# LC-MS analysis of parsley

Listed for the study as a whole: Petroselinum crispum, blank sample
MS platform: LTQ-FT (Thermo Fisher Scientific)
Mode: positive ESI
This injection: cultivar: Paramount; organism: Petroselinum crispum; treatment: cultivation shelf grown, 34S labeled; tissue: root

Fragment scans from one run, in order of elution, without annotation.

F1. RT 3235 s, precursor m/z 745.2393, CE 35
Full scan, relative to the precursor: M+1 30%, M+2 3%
<peaks>
271.0453;100
272.1730;10
433.1078;22
434.2399;3
565.2520;2
583.2258;11
584.3016;3
598.2839;8
599.3253;3
709.3571;2
727.2722;21
728.4141;3
</peaks>

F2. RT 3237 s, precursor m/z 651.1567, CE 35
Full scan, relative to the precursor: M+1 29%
<peaks>
271.0708;100
403.2230;2
433.2021;6
475.2272;3
519.1360;62
565.1854;5
</peaks>

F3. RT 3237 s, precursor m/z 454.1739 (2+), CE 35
<peaks>
143.0892;5
180.9790;3
310.0723;50
311.1304;4
327.2364;4
338.1023;3
343.5011;4
364.7949;8
373.9048;17
380.7686;48
381.3761;20
389.8613;38
394.8146;4
400.6432;4
407.8023;3
416.6065;36
417.2851;8
429.2418;9
432.2515;9
432.9597;2
436.2741;9
438.1143;100
438.7722;38
445.6475;16
469.2532;5
470.4676;4
566.2848;10
568.0566;2
598.2482;27
599.3417;14
618.4968;6
636.1847;5
747.3021;2
765.2017;54
766.3802;12
778.3466;6
</peaks>

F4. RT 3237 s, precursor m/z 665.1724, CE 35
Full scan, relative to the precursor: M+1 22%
<peaks>
242.1158;3
270.1786;3
285.0993;100
417.3831;2
447.1929;4
489.1833;5
533.1577;54
579.2228;9
647.2962;3
</peaks>

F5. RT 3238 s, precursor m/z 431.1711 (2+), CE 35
<peaks>
129.9722;4
145.0288;10
164.0067;8
178.9061;3
180.9967;29
256.1736;4
274.0835;4
276.7531;9
279.2756;9
292.2620;7
293.5802;15
294.2465;4
308.2887;4
310.1997;35
328.3932;3
329.2586;6
335.0634;3
357.0142;10
357.7766;21
365.9359;56
366.7607;100
368.4669;4
393.5279;19
394.2741;3
399.8017;5
412.3938;4
413.2178;6
421.4724;21
422.3629;17
550.2993;4
552.3165;93
588.3244;13
603.4458;3
730.2669;4
731.3281;3
732.4117;6
</peaks>

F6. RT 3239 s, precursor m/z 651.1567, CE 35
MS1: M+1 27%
<peaks>
271.0898;100
403.2073;3
433.1972;6
475.1993;3
519.1452;64
565.1711;6
</peaks>

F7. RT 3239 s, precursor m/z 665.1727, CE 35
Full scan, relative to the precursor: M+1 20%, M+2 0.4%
<peaks>
242.1371;3
270.0427;3
285.1931;100
417.2709;2
447.0284;5
489.1680;3
532.6699;2
533.2734;43
579.1257;9
646.9910;3
</peaks>

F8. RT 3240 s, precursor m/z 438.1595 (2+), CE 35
<peaks>
129.9371;4
178.9922;2
181.0044;2
257.2397;2
300.5053;4
308.0960;7
309.4340;3
310.1791;26
322.1048;10
336.2283;3
363.7711;24
364.7047;100
372.8928;19
373.7277;62
391.9994;3
399.7771;6
400.7145;24
406.7577;2
415.0748;2
416.3509;2
419.2310;13
420.1362;8
428.5918;5
429.2099;13
429.8986;3
564.4986;3
566.2191;19
567.2742;3
568.2706;8
594.4069;3
599.3848;4
600.3894;2
728.4715;2
746.5229;4
</peaks>

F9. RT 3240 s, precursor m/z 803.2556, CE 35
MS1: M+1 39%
<peaks>
307.3521;4
323.1394;8
388.3417;100
389.4332;24
406.4600;3
491.2228;10
511.0508;4
519.0859;10
552.1400;5
563.2478;4
577.4323;2
580.3447;12
581.2667;9
595.3799;3
599.3176;4
617.3205;2
622.3947;11
623.5610;6
634.6687;2
635.4073;3
655.2849;24
656.6759;4
673.2062;32
674.1525;4
691.3684;2
719.6088;2
727.4301;2
728.4079;4
757.4402;6
759.0383;4
767.0873;14
774.3738;2
784.3459;43
785.3331;16
788.6339;3
</peaks>

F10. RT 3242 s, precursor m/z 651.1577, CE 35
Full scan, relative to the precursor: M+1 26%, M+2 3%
<peaks>
271.1271;100
433.1801;4
475.1860;3
519.1501;63
565.1934;6
</peaks>

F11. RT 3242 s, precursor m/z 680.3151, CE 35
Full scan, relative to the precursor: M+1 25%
<peaks>
199.1046;2
216.9181;3
310.3500;4
318.2981;26
327.2997;5
329.3447;11
345.2900;6
352.2842;2
356.2943;2
363.1285;3
369.2764;33
371.3371;4
373.3687;5
390.4137;3
407.4141;3
412.4468;8
423.2370;3
437.3193;8
438.3772;3
456.5125;20
483.4073;11
498.2437;79
500.3445;100
501.3749;5
534.4274;5
536.5168;6
551.3902;5
553.4929;3
592.5331;4
605.3537;8
618.2720;3
636.4444;22
652.5182;7
661.6862;4
662.5721;11
663.4014;31
</peaks>

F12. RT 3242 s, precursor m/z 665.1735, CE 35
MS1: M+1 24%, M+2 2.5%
<peaks>
242.0840;4
270.1829;2
285.1019;100
447.1880;5
489.1978;3
533.2228;50
579.1898;9
647.3372;2
</peaks>

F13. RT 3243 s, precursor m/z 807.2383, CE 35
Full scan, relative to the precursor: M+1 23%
<peaks>
271.1509;100
272.1234;3
313.2737;2
433.1935;2
501.3521;2
519.1102;86
520.1473;4
541.2778;2
559.3295;10
645.4432;3
659.3367;2
677.3284;2
756.3491;2
770.2798;3
771.3494;3
774.2081;9
775.2100;2
788.2892;11
789.3914;6
</peaks>

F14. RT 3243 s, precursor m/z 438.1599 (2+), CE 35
<peaks>
300.5525;2
308.2095;4
310.1090;15
322.0375;6
363.8202;24
364.6823;100
372.8057;11
373.6571;36
399.9474;6
400.6502;14
419.2413;6
420.2072;3
428.3473;2
429.4025;14
566.2155;12
568.3177;5
594.2311;3
599.2729;3
723.3423;3
746.2937;2
</peaks>

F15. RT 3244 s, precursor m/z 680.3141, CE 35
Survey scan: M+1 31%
<peaks>
310.2532;4
318.2117;28
327.2963;5
329.2351;11
345.1807;8
363.2595;2
369.3188;33
371.3852;5
373.3507;3
388.3325;3
390.4344;3
407.3438;3
412.4271;10
423.2444;3
437.3146;8
438.3932;4
456.5068;22
483.4056;14
498.2623;80
500.3562;100
501.3420;4
509.3804;2
534.4698;6
536.4797;4
551.4023;7
552.3233;4
569.3581;4
592.5828;4
605.3888;9
618.5621;3
623.4739;4
635.9177;6
636.5361;17
652.3541;9
662.5170;10
663.3910;33
</peaks>

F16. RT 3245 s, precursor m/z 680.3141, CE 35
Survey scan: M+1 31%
<peaks>
301.0406;11
310.2844;3
318.2383;23
319.3644;5
327.2858;5
329.2556;10
345.1779;8
369.2759;30
370.3012;7
371.3234;5
372.3815;4
373.3210;5
412.4348;8
437.3516;7
438.3167;5
456.4240;22
457.4656;5
483.3703;11
498.3367;81
499.3203;19
500.3727;100
501.3843;27
534.3935;6
536.4048;5
549.2448;6
551.5278;7
552.4059;6
553.4683;3
592.4321;5
605.2911;7
636.4269;24
637.5158;8
652.3506;8
662.5455;10
663.3996;32
664.3834;11
</peaks>

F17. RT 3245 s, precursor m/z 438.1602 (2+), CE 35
<peaks>
130.0138;2
300.5598;2
308.1428;3
310.1459;13
322.1307;5
363.7673;23
364.6505;100
365.2605;3
372.8175;8
373.6661;27
400.5290;15
419.3491;4
420.2757;2
429.0907;7
429.7592;3
566.3853;6
568.3196;3
594.3220;4
599.2722;4
723.2509;3
746.1837;4
</peaks>

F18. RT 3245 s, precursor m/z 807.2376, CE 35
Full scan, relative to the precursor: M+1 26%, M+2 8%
<peaks>
271.1138;98
367.2549;3
433.1468;4
475.2686;2
519.0902;100
520.3013;3
541.3143;3
559.2143;18
627.2208;3
645.3515;6
659.3195;3
756.2380;3
770.2062;5
774.3093;11
788.2725;21
789.1965;8
</peaks>

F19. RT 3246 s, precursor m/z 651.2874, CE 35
<peaks>
271.1013;100
403.2675;2
433.1249;5
475.1711;4
519.2311;64
565.1358;6
</peaks>

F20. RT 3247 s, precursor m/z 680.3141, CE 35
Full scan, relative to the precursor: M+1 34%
<peaks>
310.3562;4
318.2924;28
327.3064;4
329.3606;13
345.2878;7
356.3606;3
369.3104;35
371.3800;5
373.4197;4
390.4034;3
412.3969;9
423.3026;4
437.3575;9
438.3240;4
439.3688;3
456.4061;21
482.5752;3
483.3826;12
498.3043;79
500.3653;100
501.3924;4
534.3767;7
536.2903;5
551.4675;6
552.4486;3
569.4451;3
577.4974;3
592.5795;4
605.3537;8
618.4526;4
623.4836;3
635.8038;5
636.5678;17
652.4284;8
662.2809;10
663.3769;36
</peaks>

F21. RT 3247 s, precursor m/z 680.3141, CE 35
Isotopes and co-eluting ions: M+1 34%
<peaks>
301.2479;7
318.2845;25
319.2668;5
327.2809;5
329.3134;12
345.1910;9
369.2675;30
370.3262;6
371.2950;4
412.4105;9
437.3541;8
438.3319;5
439.2883;4
456.4253;22
457.4659;4
483.3657;12
484.4405;4
498.2969;79
499.3179;18
500.3700;100
501.3902;28
534.2905;7
536.4084;5
551.4409;6
552.3353;5
553.3785;4
569.4930;4
592.5146;4
605.3430;7
618.4203;4
636.4289;24
637.4051;6
652.3886;8
662.3984;8
663.4084;39
664.4593;11
</peaks>

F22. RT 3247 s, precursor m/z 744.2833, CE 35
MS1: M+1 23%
<peaks>
416.6953;2
417.4008;2
435.4441;4
451.3495;2
494.2839;3
546.3458;4
578.4954;4
579.4461;8
595.6348;2
596.4832;11
597.3960;29
613.4522;4
614.3247;9
615.3653;6
650.4222;2
651.4587;4
668.4109;4
669.4976;2
707.4672;8
708.4617;22
725.4263;30
726.3244;100
</peaks>

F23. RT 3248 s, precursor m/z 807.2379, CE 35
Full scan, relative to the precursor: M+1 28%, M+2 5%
<peaks>
271.0771;100
433.1541;4
519.1061;96
520.2121;3
559.3076;17
645.3521;9
659.3050;3
677.3795;2
725.2299;4
756.1893;5
770.3542;3
774.2705;10
788.2656;22
789.3001;9
</peaks>

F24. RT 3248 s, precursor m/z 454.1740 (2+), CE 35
<peaks>
178.7984;3
180.9746;2
308.2672;3
309.0779;3
310.1575;31
311.3349;2
338.1268;5
341.4809;3
364.8157;7
373.7342;8
380.6900;100
385.2119;2
386.5199;3
389.6566;33
391.6787;4
416.6284;32
418.0770;2
419.3634;3
435.4542;24
436.3719;21
438.0133;35
439.0924;2
445.5181;14
469.2338;10
566.0752;6
580.2999;3
597.3032;6
598.4174;14
618.3134;3
764.2762;3
765.5261;2
777.3168;3
778.2235;2
</peaks>

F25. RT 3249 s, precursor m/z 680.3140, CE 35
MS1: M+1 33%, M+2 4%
<peaks>
301.2526;6
310.3705;4
318.2427;27
319.3187;5
327.3339;5
329.3249;11
345.2381;6
369.3129;32
370.3196;6
371.3897;5
373.3208;5
412.3857;7
437.3541;10
438.4059;4
439.3983;4
456.4000;22
457.4729;5
483.3688;13
484.4090;4
498.3188;77
499.3271;18
500.3936;100
501.4695;28
534.4072;6
536.3784;5
551.3989;6
552.3416;6
592.3804;5
605.3699;7
618.4531;4
636.3682;28
637.4759;8
652.3777;8
662.3545;9
663.3515;35
664.4016;12
</peaks>

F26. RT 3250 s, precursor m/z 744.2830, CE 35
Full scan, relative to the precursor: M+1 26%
<peaks>
417.2638;4
435.3851;2
546.4855;3
579.3234;9
596.3040;5
597.4161;24
614.4022;6
615.3732;4
651.3630;2
707.4189;6
708.3791;23
725.4651;24
726.3549;100
</peaks>

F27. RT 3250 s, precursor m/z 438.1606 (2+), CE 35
<peaks>
310.0880;8
322.0866;4
364.7887;100
373.7807;26
400.6697;8
401.3057;2
429.4068;5
566.2158;4
594.2090;3
599.2974;3
723.3126;2
</peaks>

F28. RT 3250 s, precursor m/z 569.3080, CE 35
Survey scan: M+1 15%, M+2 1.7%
<peaks>
347.3857;7
383.3760;3
388.2905;48
389.3624;11
391.4167;6
450.3041;7
468.3577;7
533.5391;4
551.3181;100
552.3347;3
</peaks>

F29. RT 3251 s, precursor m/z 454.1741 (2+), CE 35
<peaks>
129.9916;2
181.1388;3
273.3072;3
310.1564;36
338.2162;10
341.1382;2
351.6860;2
364.9016;3
373.6893;6
380.6264;100
381.2782;6
386.3602;2
389.5953;33
416.0103;4
416.7627;24
419.9706;2
435.3706;19
436.3421;19
437.5576;8
438.3172;36
445.1972;10
469.2718;12
566.6440;2
598.2128;16
631.2332;5
765.4157;8
</peaks>

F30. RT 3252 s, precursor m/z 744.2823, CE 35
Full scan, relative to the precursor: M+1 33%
<peaks>
416.7202;2
417.4151;3
546.4032;6
579.3663;7
596.3264;5
597.3216;19
614.3171;3
651.4221;2
708.2804;34
725.4132;17
726.2972;100
</peaks>

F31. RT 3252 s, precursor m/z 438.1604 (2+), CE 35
<peaks>
310.0978;8
322.2458;4
364.7944;100
373.7995;19
400.6441;8
401.2594;2
429.3991;6
566.2658;3
594.1862;3
599.2545;3
723.3334;2
</peaks>

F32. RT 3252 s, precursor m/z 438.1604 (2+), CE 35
<peaks>
310.1218;9
322.2769;4
364.8953;100
365.7733;11
373.8581;24
374.7228;5
400.8850;9
429.5297;5
566.2509;3
568.2717;2
594.1782;3
599.2764;2
723.2036;2
</peaks>

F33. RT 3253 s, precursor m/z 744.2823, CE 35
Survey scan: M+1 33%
<peaks>
417.3521;4
546.4360;5
579.3196;6
597.3154;16
651.2974;2
708.3423;29
709.4337;3
726.3126;100
727.3849;9
</peaks>

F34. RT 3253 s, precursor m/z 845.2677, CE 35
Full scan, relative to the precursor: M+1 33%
<peaks>
342.9058;14
350.2321;14
365.1442;35
416.4568;13
487.3676;31
503.5656;13
505.2023;14
519.1139;100
535.2632;22
546.7433;14
548.8819;30
549.5858;15
556.1895;21
659.0977;31
659.7044;26
664.2180;36
665.5131;46
680.7119;17
698.4321;26
714.4249;22
727.2325;19
763.5813;26
769.5933;18
771.8553;23
779.4510;18
784.2493;22
795.5895;17
800.5840;32
808.2935;33
813.1868;19
814.7252;30
823.6830;17
826.2573;82
827.3961;54
833.7950;40
840.1078;23
</peaks>

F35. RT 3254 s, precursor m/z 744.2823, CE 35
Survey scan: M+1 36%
<peaks>
417.3029;4
546.3889;5
579.3467;5
597.3289;14
708.4001;30
726.3011;100
727.3694;4
</peaks>

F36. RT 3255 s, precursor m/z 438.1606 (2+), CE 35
<peaks>
310.0712;8
322.2940;4
364.8026;100
373.7839;21
400.7962;9
429.4594;5
566.2321;3
594.2322;3
599.3581;2
</peaks>

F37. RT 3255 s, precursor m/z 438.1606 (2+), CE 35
<peaks>
310.1343;8
322.1548;3
364.8895;100
365.8363;9
373.8333;23
374.7411;3
400.9001;9
429.5610;5
566.2643;3
568.2847;3
594.2631;3
599.3571;2
723.2205;2
746.2492;2
</peaks>

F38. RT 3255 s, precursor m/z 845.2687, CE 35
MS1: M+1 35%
<peaks>
271.3386;67
300.9620;26
323.3912;12
325.2118;27
327.2014;16
343.1412;24
487.1462;12
519.1951;17
520.2084;14
536.2169;12
548.1867;8
549.3549;26
579.1564;13
594.3383;13
630.6967;10
633.2805;10
659.7255;48
665.0876;24
691.2575;11
696.6650;11
715.3478;100
716.4709;11
745.5356;16
759.1796;15
763.7858;13
769.5256;29
770.4418;13
794.7476;9
801.1827;24
808.4895;10
809.3087;17
812.6481;13
814.8493;20
816.1920;19
826.4017;26
827.2480;71
</peaks>

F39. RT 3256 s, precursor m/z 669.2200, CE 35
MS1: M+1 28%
<peaks>
229.2370;7
289.0243;8
323.2440;76
339.0948;13
341.2522;47
359.3844;13
396.0878;11
417.3026;10
419.2278;9
420.2961;11
421.1136;9
448.7597;8
476.9465;9
491.2858;7
497.7667;19
537.1644;9
539.2834;64
540.2849;10
550.5812;7
565.9810;7
587.4809;20
591.5919;12
593.2147;18
595.3436;8
607.5456;15
611.7195;7
614.6572;7
620.2144;8
621.9014;10
625.5511;12
632.1058;7
633.5906;10
650.4975;80
651.3902;100
652.4403;13
653.1377;9
</peaks>

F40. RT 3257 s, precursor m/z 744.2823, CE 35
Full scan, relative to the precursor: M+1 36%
<peaks>
417.3479;4
546.3492;4
579.3608;5
597.3581;14
708.3691;28
726.3210;100
727.3051;5
</peaks>
